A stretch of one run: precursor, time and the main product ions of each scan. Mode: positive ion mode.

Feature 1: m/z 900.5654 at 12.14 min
<pre>
	86.0957 4
	146.9809 4
	200.9551 2
	226.9494 7
	283.0214 3
	286.9898 6
	352.8962 2
	362.9247 9
	420.8828 3
	430.9074 5
	498.8963 4
	540.8794 4
	608.8750 3
	629.5537 2
	649.5086 14
	650.5190 3
	721.4657 3
	766.4745 3
	767.5818 3
	773.4979 32
	774.5031 16
	775.5175 6
	776.5138 3
	776.5835 4
	780.5314 10
	781.5425 8
	830.5499 8
	831.5508 5
	831.6137 3
	832.5710 100
	833.5733 37
	834.5832 31
	835.5815 12
	835.6525 14
	836.5924 3
	836.6484 5
</pre>

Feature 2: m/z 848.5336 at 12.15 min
<pre>
	86.0970 4
	146.9814 8
	184.0736 3
	226.9517 3
	597.4820 14
	598.4858 6
	599.4945 4
	711.5364 2
	721.4720 26
	722.4724 10
	723.4820 7
	724.4865 3
	780.5428 100
	781.5450 48
	782.5576 46
	783.5622 13
	784.5604 4
	848.5222 4
</pre>

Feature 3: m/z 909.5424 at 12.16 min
<pre>
	158.9638 11
	226.9518 40
	227.9542 6
	283.0183 100
	284.0211 19
	286.9871 4
	294.9330 8
	362.9236 49
	430.9110 59
	431.9090 5
	472.8953 5
	498.8979 26
	499.8982 6
	566.8818 22
	567.8837 4
	627.5237 9
	628.5351 12
	634.8644 9
	649.5052 31
	650.5151 18
	651.5160 6
	702.8571 11
	721.4753 11
	723.4802 4
	770.8413 7
	780.5422 39
	781.5475 21
	782.5478 13
	783.5628 16
	832.5732 13
	836.5832 5
	837.6736 7
	849.5322 5
	906.4965 4
	907.5237 9
	909.5387 80
</pre>

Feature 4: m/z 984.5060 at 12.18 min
<pre>
	158.9647 6
	226.9518 6
	721.4720 12
	722.4728 8
	756.5435 3
	780.3503 3
	780.5496 100
	781.5530 49
	782.5649 51
	783.5662 23
	784.5717 12
	832.5804 8
	833.5762 9
	834.5958 5
	848.5338 24
	849.5317 12
	850.5390 8
	851.5615 4
</pre>

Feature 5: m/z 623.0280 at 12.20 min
<pre>
	290.0081 4
	331.9540 7
	351.9633 4
	353.9595 3
	393.9702 10
	413.9764 8
	415.9743 10
	455.9896 10
	475.9961 10
	477.9873 23
	478.9833 4
	494.0092 4
	540.0046 68
	541.0084 10
	558.0172 28
	559.0296 4
	623.0323 100
</pre>

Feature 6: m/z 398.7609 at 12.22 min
<pre>
	86.0972 14
	109.1039 2
	115.9619 5
	125.0034 6
	162.9475 4
	163.0167 11
	181.0253 5
	184.0753 2
	295.1946 14
	296.2012 2
	313.2070 11
	314.2075 2
	319.1958 100
	320.1992 16
	321.2078 18
	322.2116 5
	323.1884 2
	331.2172 8
	337.2055 87
	338.2097 21
	339.2212 20
	340.2248 3
	341.2025 2
	355.2142 2
	357.2321 2
</pre>

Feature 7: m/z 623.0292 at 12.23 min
<pre>
	188.9201 3
	214.9188 7
	289.9463 6
	290.9314 3
	331.9582 8
	393.9710 11
	413.9770 13
	415.9748 7
	455.9900 11
	475.9930 13
	476.9927 3
	477.9907 26
	478.9858 4
	540.0048 76
	541.0146 5
	558.0164 23
	623.0335 100
</pre>

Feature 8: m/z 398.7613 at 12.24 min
<pre>
	86.0975 11
	95.0871 3
	125.0022 6
	162.9478 4
	163.0167 15
	166.0638 3
	181.0258 6
	184.0794 4
	188.9216 3
	214.9200 5
	271.1463 2
	283.2645 3
	295.1956 11
	313.2089 9
	314.2094 3
	319.1951 100
	320.1978 16
	321.2102 21
	322.2146 5
	331.2151 10
	337.2068 94
	338.2089 18
	339.2216 18
	340.2246 4
	355.2161 5
	357.2342 3
	358.2365 2
</pre>

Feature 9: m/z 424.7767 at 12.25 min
<pre>
	86.0963 7
	124.9995 4
	162.9491 5
	163.0166 7
	170.9281 5
	180.9550 5
	184.0737 7
	188.9218 12
	214.9189 19
	222.9048 4
	224.9366 4
	232.8652 4
	232.9325 15
	250.9373 4
	295.1918 5
	310.8925 5
	319.1930 6
	337.2115 7
	338.2012 4
	339.2211 9
	341.2381 5
	343.1957 100
	344.2019 20
	345.2117 19
	361.2072 12
	362.2099 5
	363.2237 13
	367.2095 6
	369.2079 5
	371.2197 4
	389.0546 4
	417.8091 9
</pre>

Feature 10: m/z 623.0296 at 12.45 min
<pre>
	289.9458 4
	331.9568 7
	351.9645 5
	393.9708 13
	395.9681 3
	413.9758 8
	415.9718 7
	455.9866 12
	457.9846 4
	475.9939 15
	477.9916 30
	540.0061 75
	541.0080 11
	558.0167 25
	623.0315 100
</pre>

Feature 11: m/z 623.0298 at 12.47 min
<pre>
	125.9933 4
	331.9544 6
	351.9602 4
	353.9557 3
	393.9711 13
	413.9769 10
	415.9734 9
	455.9890 15
	457.9844 4
	475.9956 12
	477.9917 31
	540.0079 72
	541.0081 10
	558.0159 21
	623.0315 100
</pre>

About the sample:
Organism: Homo sapiens
Mass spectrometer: maXis
Study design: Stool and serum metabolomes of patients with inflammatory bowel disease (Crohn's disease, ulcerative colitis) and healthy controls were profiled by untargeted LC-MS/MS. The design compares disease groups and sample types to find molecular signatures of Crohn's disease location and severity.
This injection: clinical group: inflammatory bowel disease; material: blood serum
Study: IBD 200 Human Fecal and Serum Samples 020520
